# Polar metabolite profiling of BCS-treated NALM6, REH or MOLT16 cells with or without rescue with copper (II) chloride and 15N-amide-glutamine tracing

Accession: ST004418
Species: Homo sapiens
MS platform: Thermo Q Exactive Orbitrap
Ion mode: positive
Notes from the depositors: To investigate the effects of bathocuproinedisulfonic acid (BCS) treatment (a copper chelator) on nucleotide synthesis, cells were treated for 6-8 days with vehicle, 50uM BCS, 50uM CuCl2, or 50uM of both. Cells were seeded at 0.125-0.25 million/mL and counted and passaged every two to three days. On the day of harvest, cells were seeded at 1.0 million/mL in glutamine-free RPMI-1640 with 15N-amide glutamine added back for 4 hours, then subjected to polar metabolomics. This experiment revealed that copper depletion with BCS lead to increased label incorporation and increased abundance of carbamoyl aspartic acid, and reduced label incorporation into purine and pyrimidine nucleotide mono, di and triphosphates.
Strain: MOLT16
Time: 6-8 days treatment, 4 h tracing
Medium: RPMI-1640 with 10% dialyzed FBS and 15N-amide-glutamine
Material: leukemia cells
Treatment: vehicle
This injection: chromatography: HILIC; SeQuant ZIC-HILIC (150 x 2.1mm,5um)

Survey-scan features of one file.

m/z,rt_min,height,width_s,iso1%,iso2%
269.137,2.01,2.6e5,13,-,-
195.138,2.01,2.4e5,50,-,-
213.149,2.01,1.7e5,25,-,-
482.324,2.01,1.3e5,12,-,-
378.986,2.03,3.8e5,17,-,-
330.053,2.03,3.1e5,39,-,-
217.107,2.03,2.5e5,20,-,-
272.221,2.03,2.4e5,23,-,-
549.980,2.03,2.3e5,25,-,-
284.221,2.03,2.2e5,25,-,-
241.180,2.03,1.9e5,25,-,-
487.099,2.03,1.8e5,25,-,-
225.148,2.03,1.7e5,7,-,-
352.131,2.03,1.6e5,13,-,-
791.620,2.03,1.5e5,25,-,-
648.626,2.03,1.5e5,28,-,-
522.356,2.06,7.8e5,19,30,-
544.341,2.06,3.5e5,17,38,-
358.367,2.06,3.2e5,50,-,-
295.210,2.06,2.2e5,22,-,-
192.139,2.06,2.2e5,26,-,-
167.107,2.06,2.2e5,57,-,-
332.069,2.06,2.2e5,16,-,-
356.013,2.06,2.1e5,19,-,-
242.175,2.06,2.1e5,34,-,-
482.360,2.06,1.8e5,18,-,-
254.211,2.06,1.7e5,7,-,-
239.164,2.06,1.4e5,15,-,-
258.206,2.06,1.2e5,13,-,-
251.185,2.08,6.0e5,25,-,-
357.087,2.08,3.0e5,15,-,-
520.333,2.08,2.6e5,16,-,-
318.053,2.08,2.5e5,16,-,-
473.083,2.08,2.4e5,23,-,-
91.054,2.08,1.8e5,29,-,-
175.148,2.08,1.6e5,41,-,-
294.115,2.08,1.1e5,16,-,-
403.123,2.11,6.7e5,18,19,-
163.133,2.11,3.3e5,31,-,-
564.357,2.11,2.6e5,12,-,-
228.232,2.11,1.1e5,18,-,-
198.186,2.13,4.5e5,39,-,-
476.306,2.13,3.6e5,15,-,-
309.126,2.13,3.3e5,18,-,-
123.081,2.13,2.8e5,74,-,-
171.102,2.13,2.1e5,34,-,-
250.062,2.13,1.8e5,22,-,-
229.143,2.13,1.0e5,12,-,-
432.279,2.16,5.4e5,12,-,-
211.097,2.16,3.0e5,44,-,-
302.242,2.16,2.8e5,16,-,-
180.175,2.16,2.6e5,20,-,-
357.277,2.16,2.0e5,18,-,-
237.169,2.16,1.9e5,20,-,-
266.172,2.16,1.8e5,15,-,-
139.076,2.16,1.3e5,16,-,-
139.112,2.16,1.1e5,20,-,-
146.980,2.16,1.0e5,18,-,-
410.325,2.18,2.7e5,18,-,-
216.196,2.18,2.6e5,28,-,-
208.170,2.18,2.5e5,54,-,-
163.148,2.18,1.9e5,26,-,-
153.091,2.18,1.9e5,41,-,-
181.159,2.18,1.6e5,20,-,-
227.128,2.18,1.2e5,9,-,-
461.207,2.18,1.1e5,10,-,-
388.253,2.20,5.2e5,18,-,-
252.097,2.20,1.8e5,16,-,-
502.041,2.20,1.3e5,7,-,-
147.081,2.20,9.4e4,10,-,-
260.185,2.20,9.1e4,13,-,-
211.169,2.23,2.3e5,60,-,-
236.047,2.23,1.8e5,16,-,-
395.994,2.23,1.6e5,15,-,-
209.092,2.23,1.3e5,15,-,-
514.139,2.23,1.2e5,9,-,-
344.226,2.25,7.1e5,16,-,-
193.144,2.25,2.8e5,13,-,-
240.232,2.25,2.4e5,19,-,-
183.102,2.25,2.0e5,54,-,-
193.061,2.25,1.5e5,12,-,-
506.257,2.25,1.1e5,7,-,-
212.165,2.28,8.4e5,16,13,-
178.123,2.28,6.2e5,122,-,-
135.102,2.28,1.6e5,7,-,-
155.107,2.28,1.5e5,35,-,-
197.118,2.28,1.1e5,10,-,-
230.175,2.30,3.9e5,18,-,-
400.242,2.30,2.0e5,16,-,-
516.009,2.30,1.8e5,12,-,-
172.141,2.30,1.1e5,12,-,-
300.200,2.33,7.5e5,18,-,-
283.174,2.33,5.8e5,13,-,-
157.136,2.33,1.6e5,9,-,-
222.031,2.35,6.5e5,10,-,-
427.094,2.35,3.0e5,12,-,-
180.102,2.35,1.7e5,15,-,-
260.063,2.37,4.6e5,9,-,-
214.180,2.37,3.7e5,58,-,-
315.263,2.37,3.5e5,19,-,-
224.029,2.37,2.1e5,7,-,-
232.107,2.37,1.7e5,12,-,-
178.098,2.40,5.5e5,28,-,-
529.049,2.40,4.2e5,13,-,-
216.123,2.40,3.2e5,9,-,-
248.102,2.40,2.4e5,48,-,-
445.051,2.42,9.2e5,9,-,-
256.175,2.42,6.4e5,10,-,-
198.149,2.42,4.4e5,10,-,-
447.096,2.42,3.7e5,10,-,-
365.007,2.42,3.0e5,12,-,-
196.097,2.42,2.0e5,26,-,-
123.055,2.42,1.4e5,25,-,-
405.139,2.45,8.9e5,29,23,-
150.079,2.45,8.3e5,7,-,-
261.086,2.45,7.5e5,22,-,-
280.092,2.45,5.3e5,10,-,-
437.075,2.45,5.0e5,6,-,-
439.027,2.45,4.6e5,12,-,-
219.057,2.45,4.1e5,26,-,-
131.060,2.45,3.8e5,12,-,-
310.110,2.45,3.4e5,120,-,-
350.059,2.45,3.4e5,38,-,-
631.356,2.45,3.3e5,6,-,-
584.108,2.45,3.2e5,7,-,-
355.171,2.45,3.1e5,15,-,-
184.170,2.45,3.1e5,15,-,-
382.123,2.45,3.1e5,10,-,-
398.046,2.45,2.9e5,25,-,-
309.107,2.45,2.9e5,39,-,-
378.074,2.45,2.8e5,51,-,-
367.334,2.45,2.5e5,12,-,-
215.139,2.45,2.4e5,6,-,-
123.092,2.45,2.4e5,9,-,-
176.082,2.45,2.2e5,7,-,-
164.082,2.45,2.0e5,44,-,-
536.166,2.45,1.9e5,13,-,-
708.541,2.45,1.7e5,16,-,-
822.597,2.45,1.5e5,10,-,-
448.232,2.45,1.4e5,34,-,-
404.074,2.47,9.0e5,10,-,-
147.055,2.47,8.4e5,10,-,-
423.150,2.47,6.9e5,20,-,-
870.991,2.47,5.7e5,12,41,-
295.091,2.47,5.3e5,48,-,-
435.150,2.47,5.1e5,31,-,-
119.060,2.47,4.9e5,15,-,-
283.029,2.47,4.2e5,37,-,-
343.038,2.47,3.6e5,13,-,-
255.061,2.47,3.6e5,12,-,-
528.180,2.47,3.3e5,6,-,-
421.016,2.47,2.9e5,12,-,-
221.056,2.47,2.9e5,72,-,-
261.047,2.47,2.8e5,26,-,-
393.158,2.47,2.7e5,9,-,-
663.068,2.47,2.6e5,9,-,-
213.099,2.47,2.5e5,103,-,-
101.071,2.47,2.5e5,20,-,-
361.049,2.47,2.4e5,7,-,-
363.079,2.47,2.1e5,12,-,-
404.127,2.47,1.3e5,10,-,-
413.125,2.50,6.0e5,10,-,-
87.399,2.50,3.6e5,22,-,-
212.149,2.50,2.9e5,20,-,-
211.046,2.50,2.2e5,45,-,-
587.126,2.52,2.5e5,32,-,-
166.098,2.52,1.6e5,9,-,-
200.184,2.52,1.3e5,10,-,-
241.081,2.54,8.6e5,16,-,-
168.079,2.54,6.3e5,34,-,-
300.070,2.54,4.8e5,22,-,-
370.045,2.54,4.2e5,20,-,-
341.140,2.54,4.1e5,12,-,-
208.108,2.54,3.5e5,63,-,-
234.077,2.54,2.6e5,22,-,-
226.082,2.54,2.3e5,41,-,-
394.069,2.54,1.9e5,10,-,-
537.192,2.54,1.3e5,9,-,-
322.102,2.57,4.3e5,47,-,-
122.079,2.57,4.1e5,20,-,-
193.078,2.57,3.1e5,13,-,-
461.009,2.57,2.8e5,19,-,-
271.055,2.57,2.4e5,29,-,-
814.684,2.57,1.6e5,63,-,-
181.026,2.57,1.6e5,12,-,-
133.086,2.57,1.5e5,20,-,-
586.123,2.59,9.2e5,26,-,-
249.086,2.59,5.2e5,22,-,-
221.092,2.59,4.4e5,19,-,-
135.055,2.59,4.2e5,34,-,-
502.244,2.59,2.4e5,20,-,-
85.398,2.59,2.3e5,20,-,-
167.139,2.59,1.5e5,7,-,-
142.123,2.59,1.1e5,10,-,-
208.016,2.62,2.9e5,19,-,-
194.081,2.62,2.3e5,15,-,-
198.096,2.62,1.8e5,53,-,-
294.107,2.62,1.5e5,22,-,-
156.138,2.62,1.3e5,16,-,-
138.091,2.64,2.8e5,41,-,-
